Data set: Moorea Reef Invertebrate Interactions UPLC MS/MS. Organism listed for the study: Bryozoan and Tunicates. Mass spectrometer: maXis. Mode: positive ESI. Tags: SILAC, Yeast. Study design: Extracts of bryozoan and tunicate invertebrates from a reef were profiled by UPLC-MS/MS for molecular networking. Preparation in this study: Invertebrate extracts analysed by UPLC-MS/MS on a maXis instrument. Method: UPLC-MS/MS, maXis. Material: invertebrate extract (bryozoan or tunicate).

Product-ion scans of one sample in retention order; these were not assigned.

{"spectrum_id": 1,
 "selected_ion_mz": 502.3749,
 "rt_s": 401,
 "peak_list": [[200.199,1000],[201.204,198],[222.056,122],[236.150,371],[238.147,119],[243.971,125],[244.179,133],[278.145,125],[301.137,236],[374.794,160],[396.327,130],[401.686,119],[415.176,119],[437.186,119],[444.834,119],[465.236,149],[500.408,138],[502.374,867]]}

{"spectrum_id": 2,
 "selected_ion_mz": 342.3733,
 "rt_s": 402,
 "peak_list": [[95.085,50],[119.085,53],[156.178,51],[174.185,201],[175.197,51],[202.219,54],[212.236,99],[213.239,63],[230.244,231],[231.248,82],[241.152,53],[254.286,56],[280.079,50],[286.307,75],[298.349,75],[324.358,85],[329.199,59],[342.371,1000]]}

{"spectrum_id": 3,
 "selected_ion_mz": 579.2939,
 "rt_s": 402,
 "peak_list": [[104.108,123],[107.963,84],[184.076,94],[240.100,86],[250.176,103],[258.886,94],[270.287,86],[301.141,1000],[309.214,86],[311.252,86],[318.168,88],[455.965,131],[476.258,123],[493.182,84],[539.269,96],[541.106,162],[548.141,88],[559.355,86]]}

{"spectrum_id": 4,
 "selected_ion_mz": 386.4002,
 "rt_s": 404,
 "peak_list": [[107.041,103],[130.026,117],[136.930,124],[156.177,201],[170.187,162],[212.235,222],[226.264,112],[275.155,101],[299.067,126],[302.877,165],[311.311,112],[324.329,199],[324.360,597],[325.363,194],[341.171,133],[370.325,108],[384.385,135],[386.396,1000]]}

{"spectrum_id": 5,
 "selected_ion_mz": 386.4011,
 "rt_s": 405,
 "peak_list": [[84.111,172],[143.089,175],[157.183,175],[161.120,190],[188.192,220],[194.121,179],[218.976,183],[227.942,183],[251.910,187],[263.088,179],[311.193,187],[324.285,243],[324.326,952],[324.362,750],[325.328,175],[341.176,347],[359.249,224],[386.398,1000]]}

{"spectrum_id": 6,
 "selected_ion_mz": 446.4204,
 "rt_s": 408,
 "peak_list": [[124.118,60],[132.099,95],[162.956,60],[170.026,64],[249.142,69],[276.139,60],[280.789,64],[284.294,159],[285.293,99],[314.866,67],[357.152,59],[384.331,95],[384.383,791],[385.381,188],[385.429,59],[386.397,93],[437.303,64],[446.420,1000]]}

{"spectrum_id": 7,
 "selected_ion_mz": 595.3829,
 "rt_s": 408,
 "peak_list": [[177.084,98],[238.792,80],[266.156,128],[267.118,88],[318.874,90],[383.150,80],[390.866,116],[398.845,124],[409.203,104],[419.356,134],[431.326,100],[451.834,104],[460.060,86],[479.902,88],[486.763,100],[493.251,114],[516.269,94],[595.380,1000]]}

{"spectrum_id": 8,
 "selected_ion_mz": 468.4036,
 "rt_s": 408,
 "peak_list": [[104.107,92],[125.002,98],[133.066,84],[135.005,92],[155.011,90],[161.059,84],[228.946,110],[232.090,108],[268.035,104],[271.043,88],[283.264,84],[294.309,165],[296.326,98],[313.328,90],[367.144,86],[390.815,98],[436.355,94],[468.400,1000]]}

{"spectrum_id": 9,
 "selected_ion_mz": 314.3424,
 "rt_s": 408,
 "peak_list": [[171.033,436],[172.133,723],[174.153,596],[186.915,372],[188.026,426],[192.956,383],[193.047,426],[213.105,479],[214.912,394],[240.902,489],[258.897,1000],[260.916,351],[270.925,542],[276.903,394],[278.899,372],[280.902,468],[294.923,553],[295.915,362]]}

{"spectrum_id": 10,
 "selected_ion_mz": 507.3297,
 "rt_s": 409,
 "peak_list": [[80.094,94],[98.093,75],[104.107,165],[123.079,88],[156.073,77],[197.983,70],[201.206,121],[240.103,78],[240.991,70],[283.096,75],[322.904,85],[332.238,71],[344.187,87],[368.349,75],[386.892,83],[442.840,83],[449.256,88],[507.328,1000]]}

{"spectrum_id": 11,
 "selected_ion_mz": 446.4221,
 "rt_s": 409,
 "peak_list": [[70.026,65],[104.106,65],[146.124,72],[152.049,72],[159.114,61],[184.072,62],[224.150,66],[260.178,65],[284.304,90],[296.321,62],[316.881,67],[330.297,66],[340.363,112],[384.383,1000],[385.387,215],[432.334,82],[444.385,99],[446.419,982]]}

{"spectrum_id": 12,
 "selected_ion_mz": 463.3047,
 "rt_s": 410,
 "peak_list": [[147.036,88],[185.035,96],[188.029,130],[208.158,78],[235.134,96],[252.162,96],[275.154,94],[294.312,337],[304.138,93],[308.301,91],[312.323,91],[327.217,83],[353.912,91],[383.753,80],[387.170,83],[435.479,80],[449.752,90],[463.303,1000]]}

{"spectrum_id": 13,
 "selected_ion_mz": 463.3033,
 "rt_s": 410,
 "peak_list": [[87.103,48],[111.045,56],[118.924,53],[120.022,48],[121.064,62],[140.050,56],[156.033,71],[209.950,64],[235.127,48],[254.143,63],[279.318,53],[312.330,51],[323.891,56],[386.261,51],[386.920,59],[395.781,51],[416.803,57],[463.302,1000]]}

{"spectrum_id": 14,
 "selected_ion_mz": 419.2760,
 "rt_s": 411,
 "peak_list": [[123.116,115],[127.047,100],[156.078,124],[164.044,133],[215.117,105],[240.137,107],[254.143,124],[262.174,103],[284.294,238],[285.293,156],[290.269,112],[335.997,115],[337.110,103],[348.351,117],[369.909,131],[380.856,119],[387.237,105],[419.271,1000]]}

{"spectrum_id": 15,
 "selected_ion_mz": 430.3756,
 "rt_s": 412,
 "peak_list": [[123.116,165],[124.999,151],[159.087,149],[174.145,298],[188.073,151],[239.231,162],[256.263,1000],[256.298,187],[257.263,251],[261.151,149],[262.132,160],[324.320,209],[366.369,174],[376.232,179],[385.263,151],[398.343,143],[428.415,141],[430.374,270]]}

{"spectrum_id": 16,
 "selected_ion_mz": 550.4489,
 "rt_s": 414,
 "peak_list": [[141.050,237],[219.182,233],[244.221,351],[256.263,1000],[256.296,302],[270.286,229],[355.129,229],[369.224,208],[370.831,269],[384.225,216],[385.321,220],[425.977,229],[454.806,241],[461.236,212],[509.091,531],[532.429,290],[548.467,498],[550.447,449]]}

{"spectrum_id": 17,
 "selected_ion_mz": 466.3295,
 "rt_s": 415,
 "peak_list": [[109.100,519],[184.070,856],[188.179,567],[208.945,404],[248.158,404],[261.144,539],[263.151,539],[268.297,567],[270.146,461],[280.059,510],[294.314,1000],[295.129,510],[295.334,461],[312.325,442],[395.765,500],[463.294,539],[464.308,548],[464.418,414]]}

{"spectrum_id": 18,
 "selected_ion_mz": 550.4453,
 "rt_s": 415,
 "peak_list": [[124.083,177],[184.074,596],[256.263,1000],[257.264,323],[260.155,181],[274.271,245],[277.181,184],[321.206,184],[323.966,192],[331.205,238],[436.875,192],[476.197,202],[505.277,199],[511.085,319],[512.097,199],[520.312,181],[545.941,195],[550.443,716]]}

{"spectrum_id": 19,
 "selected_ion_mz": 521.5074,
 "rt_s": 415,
 "peak_list": [[104.107,261],[135.052,208],[184.073,1000],[249.151,204],[259.184,192],[293.133,257],[293.855,216],[311.277,200],[344.161,253],[366.367,200],[381.307,204],[395.270,229],[395.658,224],[395.991,212],[424.222,184],[451.483,339],[455.311,192],[498.985,184]]}

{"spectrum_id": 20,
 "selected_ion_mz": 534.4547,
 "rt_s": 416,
 "peak_list": [[116.100,278],[124.052,283],[137.065,326],[137.130,267],[144.075,300],[212.237,273],[219.171,1000],[239.087,257],[256.264,743],[257.062,315],[285.252,262],[360.211,262],[438.856,262],[439.331,273],[447.282,283],[448.277,417],[532.379,262],[534.450,545]]}

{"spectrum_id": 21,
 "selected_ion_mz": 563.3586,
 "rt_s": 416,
 "peak_list": [[221.020,176],[224.026,127],[245.876,119],[284.299,168],[291.894,212],[293.171,1000],[293.894,109],[294.174,364],[297.234,207],[335.170,116],[344.184,119],[391.744,109],[410.440,142],[442.857,145],[480.291,147],[488.982,119],[508.395,109],[561.399,455]]}

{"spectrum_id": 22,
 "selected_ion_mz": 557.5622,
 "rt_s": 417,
 "peak_list": [[133.083,264],[169.187,139],[220.940,132],[256.262,1000],[257.262,329],[264.152,132],[284.294,562],[285.299,168],[288.923,168],[293.168,261],[346.324,142],[363.040,197],[367.331,168],[368.193,152],[397.243,161],[435.235,132],[437.224,142],[448.770,135]]}

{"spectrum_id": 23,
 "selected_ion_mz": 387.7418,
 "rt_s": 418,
 "peak_list": [[109.098,285],[123.037,303],[149.019,358],[164.113,388],[169.150,279],[252.093,352],[276.126,352],[308.102,327],[320.905,297],[336.869,297],[337.212,303],[339.708,309],[341.176,1000],[342.183,727],[343.173,406],[359.187,479],[372.261,315],[385.292,830]]}

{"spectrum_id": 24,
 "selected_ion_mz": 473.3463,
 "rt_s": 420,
 "peak_list": [[89.010,102],[109.098,131],[130.078,111],[151.077,91],[197.039,156],[199.127,109],[229.136,140],[252.965,129],[261.215,98],[270.919,138],[298.277,109],[360.199,100],[362.142,104],[388.240,109],[395.271,113],[401.256,100],[406.837,129],[473.345,1000]]}

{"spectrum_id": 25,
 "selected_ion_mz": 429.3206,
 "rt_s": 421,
 "peak_list": [[135.114,98],[136.923,96],[150.055,119],[161.039,114],[166.017,125],[198.219,103],[215.890,101],[216.098,107],[255.242,107],[264.268,128],[284.286,101],[310.277,98],[311.294,483],[312.290,139],[319.699,107],[327.300,136],[362.979,105],[429.316,1000]]}

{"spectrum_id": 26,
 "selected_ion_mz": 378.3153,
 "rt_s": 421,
 "peak_list": [[46.924,262],[87.084,222],[107.074,208],[125.000,471],[143.072,213],[144.076,204],[146.102,231],[166.048,240],[166.068,253],[166.966,208],[173.111,231],[174.939,226],[184.072,1000],[264.272,294],[286.948,240],[322.257,217],[335.203,235],[378.317,516]]}

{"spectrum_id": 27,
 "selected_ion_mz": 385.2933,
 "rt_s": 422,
 "peak_list": [[111.978,121],[121.060,113],[122.101,143],[136.933,137],[141.048,124],[202.209,121],[212.139,148],[239.007,137],[274.706,119],[274.927,140],[282.889,137],[283.277,119],[306.230,119],[310.922,202],[341.177,499],[353.029,154],[359.177,116],[385.289,1000]]}

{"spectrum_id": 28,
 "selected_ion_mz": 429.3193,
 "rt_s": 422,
 "peak_list": [[138.108,161],[142.013,136],[171.114,144],[189.004,180],[195.965,136],[199.144,150],[218.210,134],[255.258,144],[271.144,180],[282.702,169],[296.754,139],[299.126,172],[310.929,144],[311.295,313],[312.299,131],[346.168,142],[367.198,169],[429.315,1000]]}

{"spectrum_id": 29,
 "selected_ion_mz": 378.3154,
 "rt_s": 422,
 "peak_list": [[107.088,258],[120.085,294],[124.994,258],[162.127,253],[184.074,948],[192.178,253],[203.178,273],[209.127,304],[213.146,402],[216.031,247],[221.138,283],[252.169,361],[261.212,258],[264.262,278],[283.961,263],[301.138,263],[358.898,283],[378.313,1000]]}

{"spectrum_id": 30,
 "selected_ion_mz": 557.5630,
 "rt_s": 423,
 "peak_list": [[97.027,162],[97.900,158],[152.118,194],[236.009,162],[241.133,176],[252.238,151],[255.146,173],[256.261,1000],[284.135,180],[284.292,878],[285.304,173],[288.917,155],[311.252,144],[371.061,166],[439.164,216],[476.853,176],[496.846,155],[511.310,219]]}

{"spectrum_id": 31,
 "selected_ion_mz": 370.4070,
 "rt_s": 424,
 "peak_list": [[107.961,123],[128.150,130],[141.109,154],[183.103,133],[212.242,161],[213.123,117],[230.248,219],[235.057,145],[257.215,120],[267.271,123],[314.333,127],[324.335,179],[327.772,145],[329.138,127],[350.377,142],[357.325,142],[358.262,148],[370.403,1000]]}

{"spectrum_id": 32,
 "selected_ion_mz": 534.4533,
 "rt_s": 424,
 "peak_list": [[104.106,122],[157.123,109],[219.174,509],[229.234,203],[230.243,153],[256.264,1000],[257.265,349],[259.160,164],[305.206,157],[323.841,116],[372.879,181],[384.939,116],[473.298,164],[478.385,131],[531.308,129],[531.401,231],[532.395,214],[534.452,950]]}

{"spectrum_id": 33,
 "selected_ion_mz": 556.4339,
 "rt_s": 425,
 "peak_list": [[100.079,187],[105.070,210],[220.931,161],[256.263,1000],[257.265,711],[284.292,269],[300.910,161],[331.194,141],[342.161,220],[354.870,138],[356.889,134],[435.209,154],[444.847,171],[502.260,167],[521.470,167],[540.637,154],[553.399,151],[556.433,688]]}

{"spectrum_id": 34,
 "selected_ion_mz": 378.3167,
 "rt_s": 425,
 "peak_list": [[120.078,198],[144.083,243],[158.090,183],[171.028,187],[172.110,315],[179.144,191],[184.072,483],[235.142,187],[238.174,183],[264.271,176],[268.205,183],[281.095,187],[282.227,176],[309.209,180],[313.294,195],[328.395,232],[351.297,198],[378.314,1000]]}

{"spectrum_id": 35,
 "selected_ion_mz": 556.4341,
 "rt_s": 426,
 "peak_list": [[124.993,172],[128.948,199],[157.044,206],[182.159,161],[208.126,182],[256.201,182],[256.263,1000],[257.266,265],[278.235,199],[282.173,206],[284.289,282],[337.099,161],[349.172,155],[350.102,206],[442.484,189],[553.385,271],[554.415,278],[556.429,302]]}

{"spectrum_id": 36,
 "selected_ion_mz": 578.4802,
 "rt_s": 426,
 "peak_list": [[155.036,617],[194.113,671],[205.036,808],[215.134,753],[219.170,617],[263.128,630],[284.292,863],[300.287,1000],[302.223,685],[303.220,753],[309.129,589],[310.169,671],[464.332,603],[516.327,698],[561.248,644],[562.776,617],[575.437,986],[576.431,740]]}

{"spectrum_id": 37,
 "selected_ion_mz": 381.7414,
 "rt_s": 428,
 "peak_list": [[106.088,247],[134.092,265],[163.014,301],[163.978,295],[173.134,241],[194.115,295],[200.006,367],[272.226,349],[303.258,295],[311.196,301],[313.333,259],[334.205,259],[341.178,1000],[342.702,259],[342.860,259],[361.200,331],[367.239,247],[379.332,253]]}

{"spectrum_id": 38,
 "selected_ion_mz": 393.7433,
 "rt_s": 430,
 "peak_list": [[184.079,468],[216.982,459],[245.137,514],[251.140,532],[252.147,1000],[261.151,468],[274.014,459],[290.171,542],[291.158,477],[347.272,504],[359.302,477],[359.886,504],[367.193,752],[368.747,504],[380.771,569],[386.337,532],[386.783,596],[391.153,569]]}

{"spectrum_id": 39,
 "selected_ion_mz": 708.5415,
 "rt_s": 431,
 "peak_list": [[162.078,190],[184.076,476],[191.971,181],[201.119,173],[358.258,161],[362.926,177],[378.237,194],[378.287,254],[379.127,169],[395.330,157],[441.690,173],[474.276,258],[526.857,258],[543.476,177],[576.743,181],[623.231,177],[648.275,165],[708.542,1000]]}

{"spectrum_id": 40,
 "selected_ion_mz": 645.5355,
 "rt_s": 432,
 "peak_list": [[126.025,397],[137.158,298],[184.084,433],[265.263,326],[285.309,298],[288.270,291],[322.682,333],[333.973,362],[376.245,369],[376.332,319],[377.220,567],[387.186,347],[480.774,298],[502.483,383],[520.510,1000],[521.525,305],[575.368,298],[579.316,284]]}

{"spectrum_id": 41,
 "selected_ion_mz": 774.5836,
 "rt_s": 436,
 "peak_list": [[119.033,230],[134.867,187],[165.054,178],[184.070,1000],[184.105,174],[185.073,474],[388.235,196],[475.338,196],[530.483,191],[550.439,187],[559.590,196],[577.679,296],[577.713,183],[694.014,213],[714.505,817],[715.501,204],[728.454,244],[769.502,191]]}

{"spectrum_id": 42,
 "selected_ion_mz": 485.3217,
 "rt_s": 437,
 "peak_list": [[102.057,371],[111.118,447],[132.988,303],[158.065,364],[180.101,333],[184.076,341],[186.130,318],[205.087,379],[207.095,303],[241.214,303],[256.264,1000],[264.116,303],[311.073,341],[321.019,348],[341.260,364],[349.246,303],[357.050,424],[428.217,318]]}

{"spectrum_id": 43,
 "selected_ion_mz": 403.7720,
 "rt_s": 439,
 "peak_list": [[107.055,465],[146.981,677],[177.026,505],[184.073,485],[207.092,444],[219.173,475],[240.020,495],[266.095,485],[292.160,565],[320.902,444],[341.178,1000],[343.144,515],[343.205,990],[348.344,545],[361.208,687],[364.899,444],[381.893,475],[388.271,455]]}

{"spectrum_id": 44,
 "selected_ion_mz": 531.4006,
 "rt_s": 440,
 "peak_list": [[175.100,91],[207.023,76],[217.152,106],[228.231,1000],[228.268,89],[229.233,252],[240.097,76],[246.241,75],[247.134,76],[251.131,84],[261.312,76],[290.178,91],[307.170,78],[342.253,83],[442.727,114],[447.204,81],[484.003,93],[531.394,302]]}

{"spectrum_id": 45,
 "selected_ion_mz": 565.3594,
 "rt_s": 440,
 "peak_list": [[145.104,150],[149.089,176],[214.910,143],[237.981,153],[248.029,153],[276.241,160],[284.295,143],[289.135,156],[303.348,173],[311.252,222],[312.330,143],[394.184,150],[441.226,202],[502.288,225],[543.741,156],[547.347,205],[562.491,231],[565.356,1000]]}

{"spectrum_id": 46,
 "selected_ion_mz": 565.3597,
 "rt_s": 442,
 "peak_list": [[137.096,175],[187.165,193],[226.956,207],[235.121,164],[245.948,189],[254.937,179],[256.263,175],[266.176,171],[280.143,179],[337.311,182],[404.854,164],[465.211,214],[466.538,182],[524.390,164],[543.360,218],[547.340,454],[548.354,179],[565.357,1000]]}

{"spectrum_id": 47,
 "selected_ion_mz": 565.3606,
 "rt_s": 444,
 "peak_list": [[145.111,117],[159.114,124],[179.070,119],[235.129,169],[270.279,141],[349.987,121],[354.178,138],[354.743,133],[358.887,117],[382.353,124],[437.308,129],[458.794,162],[539.122,117],[545.862,131],[547.357,283],[550.001,114],[563.473,157],[565.355,1000]]}

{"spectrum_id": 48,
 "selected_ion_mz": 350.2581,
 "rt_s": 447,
 "peak_list": [[127.143,265],[131.003,440],[134.862,290],[149.011,250],[203.141,260],[219.171,720],[223.046,1000],[227.045,250],[231.139,825],[233.109,265],[240.146,275],[242.079,305],[253.051,280],[265.139,265],[331.211,555],[332.223,345],[336.161,275],[350.258,480]]}

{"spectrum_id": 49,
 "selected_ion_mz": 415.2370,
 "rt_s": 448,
 "peak_list": [[106.090,145],[113.054,159],[117.071,140],[117.086,156],[131.001,142],[162.946,392],[230.239,148],[238.153,164],[243.130,151],[295.192,652],[313.203,973],[314.206,422],[319.091,159],[330.793,181],[331.215,1000],[332.212,184],[344.265,137],[366.229,140]]}

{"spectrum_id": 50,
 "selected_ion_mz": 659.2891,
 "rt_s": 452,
 "peak_list": [[184.073,146],[266.274,144],[267.121,1000],[268.122,169],[295.153,149],[297.241,139],[299.252,174],[311.259,260],[323.185,464],[324.189,226],[333.272,141],[369.309,144],[415.175,313],[434.198,134],[453.112,136],[471.234,233],[527.295,218],[659.285,734]]}

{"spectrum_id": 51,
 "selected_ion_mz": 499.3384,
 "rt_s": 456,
 "peak_list": [[112.032,195],[132.004,175],[150.064,219],[178.129,199],[184.073,321],[219.093,187],[223.130,183],[231.130,215],[244.226,1000],[245.226,179],[280.119,191],[283.261,918],[284.277,248],[316.163,175],[322.871,195],[350.265,244],[407.291,175],[439.265,191]]}

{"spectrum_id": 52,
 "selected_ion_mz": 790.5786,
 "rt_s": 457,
 "peak_list": [[109.079,88],[153.064,84],[184.072,1000],[185.079,104],[444.151,98],[457.266,88],[478.420,130],[508.328,84],[544.409,88],[607.492,96],[631.336,86],[703.467,90],[730.510,92],[731.494,301],[732.491,104],[771.192,86],[788.608,92],[790.578,143]]}

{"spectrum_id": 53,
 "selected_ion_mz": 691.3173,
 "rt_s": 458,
 "peak_list": [[184.073,1000],[184.927,204],[191.074,166],[226.953,147],[262.255,157],[311.263,172],[325.181,147],[334.307,166],[361.272,182],[363.298,147],[367.182,154],[373.183,166],[395.263,157],[410.255,176],[411.363,147],[421.249,179],[613.321,154],[691.312,667]]}

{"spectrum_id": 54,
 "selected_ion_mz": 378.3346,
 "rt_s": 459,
 "peak_list": [[131.005,467],[147.116,1000],[155.014,457],[163.015,876],[180.176,505],[180.962,505],[181.023,438],[185.081,476],[198.107,571],[219.170,457],[257.956,514],[267.164,552],[303.184,467],[311.182,800],[325.163,448],[343.203,829],[356.724,448],[378.331,533]]}

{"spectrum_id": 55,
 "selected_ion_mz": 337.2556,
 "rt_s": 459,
 "peak_list": [[109.069,77],[149.023,74],[152.946,70],[153.054,69],[182.184,72],[193.994,65],[195.084,103],[198.179,63],[203.107,65],[209.112,64],[224.040,78],[224.079,73],[224.127,1000],[225.131,86],[275.118,64],[313.201,70],[327.779,70],[337.254,508]]}

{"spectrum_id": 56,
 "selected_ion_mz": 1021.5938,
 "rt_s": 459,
 "peak_list": [[221.109,155],[226.952,147],[308.898,147],[349.826,158],[391.287,147],[457.432,227],[553.257,255],[556.907,144],[579.387,147],[639.976,166],[651.266,151],[691.314,1000],[692.315,442],[694.308,173],[696.411,158],[739.250,158],[743.398,155],[846.124,147]]}

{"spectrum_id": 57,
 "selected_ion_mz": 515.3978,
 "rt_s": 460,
 "peak_list": [[131.005,22],[231.143,108],[240.159,21],[313.206,34],[313.270,22],[348.192,54],[349.744,22],[350.256,1000],[350.757,514],[351.261,122],[351.756,34],[352.252,34],[353.259,21],[359.258,33],[382.224,28],[402.273,20],[405.254,24],[512.462,21]]}

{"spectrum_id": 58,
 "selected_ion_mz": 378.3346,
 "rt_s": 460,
 "peak_list": [[146.976,596],[147.117,489],[149.011,511],[157.108,458],[164.985,989],[168.135,426],[209.002,426],[212.128,500],[219.179,447],[223.050,585],[268.993,436],[295.188,606],[303.183,819],[311.199,627],[313.196,1000],[329.163,458],[360.226,606],[376.197,426]]}

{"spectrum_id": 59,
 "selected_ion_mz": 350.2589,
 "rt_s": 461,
 "peak_list": [[95.088,375],[112.027,712],[131.000,788],[149.015,303],[152.152,212],[194.121,220],[203.093,216],[223.048,545],[228.146,261],[231.142,1000],[233.141,330],[240.158,235],[257.241,409],[295.191,545],[313.205,655],[313.272,436],[331.213,591],[332.226,288]]}

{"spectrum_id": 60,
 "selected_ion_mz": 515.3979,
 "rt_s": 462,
 "peak_list": [[137.070,145],[149.004,132],[213.070,132],[231.142,293],[241.226,140],[348.193,211],[348.690,166],[349.201,274],[350.256,1000],[350.758,512],[350.809,140],[351.257,137],[352.752,142],[359.767,169],[368.219,150],[370.226,148],[379.193,177],[456.793,161]]}

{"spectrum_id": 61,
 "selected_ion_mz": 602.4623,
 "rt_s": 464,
 "peak_list": [[120.098,161],[123.099,167],[146.978,167],[147.118,148],[199.180,171],[202.093,157],[212.082,171],[256.260,374],[272.735,207],[282.320,157],[284.295,154],[300.285,587],[319.256,220],[320.083,180],[325.206,177],[405.178,180],[600.462,266],[602.461,1000]]}

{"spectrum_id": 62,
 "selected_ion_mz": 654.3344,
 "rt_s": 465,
 "peak_list": [[135.123,137],[152.968,139],[164.009,128],[267.119,454],[323.183,705],[376.316,161],[415.173,227],[416.183,158],[453.912,191],[471.234,276],[485.268,164],[526.186,240],[562.785,137],[581.242,1000],[637.305,776],[638.305,194],[639.314,137],[651.545,172]]}

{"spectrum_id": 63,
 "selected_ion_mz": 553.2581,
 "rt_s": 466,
 "peak_list": [[57.081,175],[110.068,171],[115.969,179],[140.071,194],[157.096,210],[202.062,171],[220.940,198],[248.133,234],[256.264,679],[274.950,210],[325.270,254],[328.318,226],[339.229,175],[402.277,202],[421.820,198],[430.335,198],[490.262,175],[553.253,1000]]}

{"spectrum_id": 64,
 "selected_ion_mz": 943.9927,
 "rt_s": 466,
 "peak_list": [[204.083,185],[277.966,181],[282.270,250],[349.211,177],[353.257,200],[394.326,173],[406.216,200],[445.460,181],[478.433,188],[487.347,200],[521.447,196],[553.247,235],[638.327,177],[654.234,173],[659.286,1000],[660.288,458],[661.309,200],[943.992,331]]}

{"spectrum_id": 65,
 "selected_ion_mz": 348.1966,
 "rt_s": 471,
 "peak_list": [[91.052,173],[189.061,184],[203.115,192],[205.153,184],[209.146,229],[219.173,1000],[226.054,169],[228.949,192],[240.100,233],[244.985,158],[265.985,222],[280.069,162],[291.895,211],[297.107,173],[317.143,395],[320.906,165],[335.149,169],[336.164,290]]}

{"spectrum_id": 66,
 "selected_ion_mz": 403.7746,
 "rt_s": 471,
 "peak_list": [[139.113,397],[147.116,714],[174.135,365],[207.063,421],[258.986,500],[292.898,373],[335.184,373],[343.188,1000],[344.200,833],[348.191,937],[348.692,460],[353.239,389],[373.256,500],[381.738,397],[384.268,397],[385.169,413],[389.758,524],[401.252,421]]}

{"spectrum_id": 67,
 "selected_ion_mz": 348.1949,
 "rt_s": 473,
 "peak_list": [[194.853,69],[210.099,69],[218.109,127],[219.174,1000],[220.176,140],[221.184,58],[232.927,56],[257.094,58],[298.304,57],[305.145,60],[317.143,248],[318.150,78],[319.084,58],[319.137,57],[319.311,58],[333.319,59],[335.150,371],[336.155,148]]}

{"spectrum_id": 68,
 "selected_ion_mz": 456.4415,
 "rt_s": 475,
 "peak_list": [[97.074,216],[107.084,239],[129.052,221],[146.984,216],[156.173,239],[184.073,357],[195.974,239],[200.200,1000],[212.888,268],[256.884,221],[259.165,286],[282.143,244],[283.259,690],[284.293,375],[317.179,239],[341.190,253],[413.336,221],[456.439,380]]}

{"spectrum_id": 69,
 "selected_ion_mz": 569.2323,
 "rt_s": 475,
 "peak_list": [[128.960,386],[171.031,323],[173.080,536],[201.175,346],[212.157,378],[214.988,315],[241.974,307],[267.144,394],[293.174,315],[341.179,307],[361.231,291],[370.885,339],[411.355,370],[441.117,378],[454.332,291],[537.031,520],[567.422,307],[569.228,1000]]}

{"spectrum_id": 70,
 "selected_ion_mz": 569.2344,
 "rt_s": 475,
 "peak_list": [[138.017,272],[208.138,238],[226.953,510],[231.112,213],[238.101,238],[238.171,262],[263.128,233],[280.166,267],[302.676,228],[312.341,272],[341.185,277],[380.278,228],[402.388,272],[431.809,223],[513.331,228],[566.353,213],[567.604,213],[569.229,1000]]}

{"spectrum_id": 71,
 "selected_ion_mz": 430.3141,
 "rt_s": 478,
 "peak_list": [[135.112,848],[147.114,898],[161.138,898],[208.126,780],[213.233,763],[227.183,763],[262.052,848],[278.089,1000],[318.159,796],[319.169,796],[324.865,915],[337.285,898],[340.900,796],[357.096,881],[381.365,949],[393.288,780],[419.687,848],[422.806,813]]}

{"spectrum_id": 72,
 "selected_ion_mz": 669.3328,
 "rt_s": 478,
 "peak_list": [[181.040,338],[221.109,338],[226.950,289],[230.107,437],[258.068,303],[277.141,324],[281.689,359],[313.146,401],[354.185,359],[356.359,324],[369.186,493],[382.858,296],[414.410,317],[534.780,486],[602.776,324],[613.268,366],[614.279,535],[669.326,1000]]}

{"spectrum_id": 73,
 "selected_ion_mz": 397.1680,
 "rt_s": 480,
 "peak_list": [[113.060,436],[145.102,353],[147.115,1000],[184.065,338],[195.137,338],[200.133,436],[213.042,414],[252.150,414],[257.072,346],[288.932,361],[313.201,353],[316.166,376],[333.169,586],[342.176,346],[365.694,384],[391.114,361],[391.165,361],[395.259,414]]}

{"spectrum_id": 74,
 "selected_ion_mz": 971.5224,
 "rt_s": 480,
 "peak_list": [[149.830,179],[226.941,205],[230.073,288],[235.976,214],[335.216,1000],[336.227,240],[339.288,183],[412.081,188],[560.866,249],[659.280,664],[660.289,528],[737.694,170],[743.485,175],[774.504,197],[851.717,197],[902.416,197],[969.640,240],[969.683,210]]}
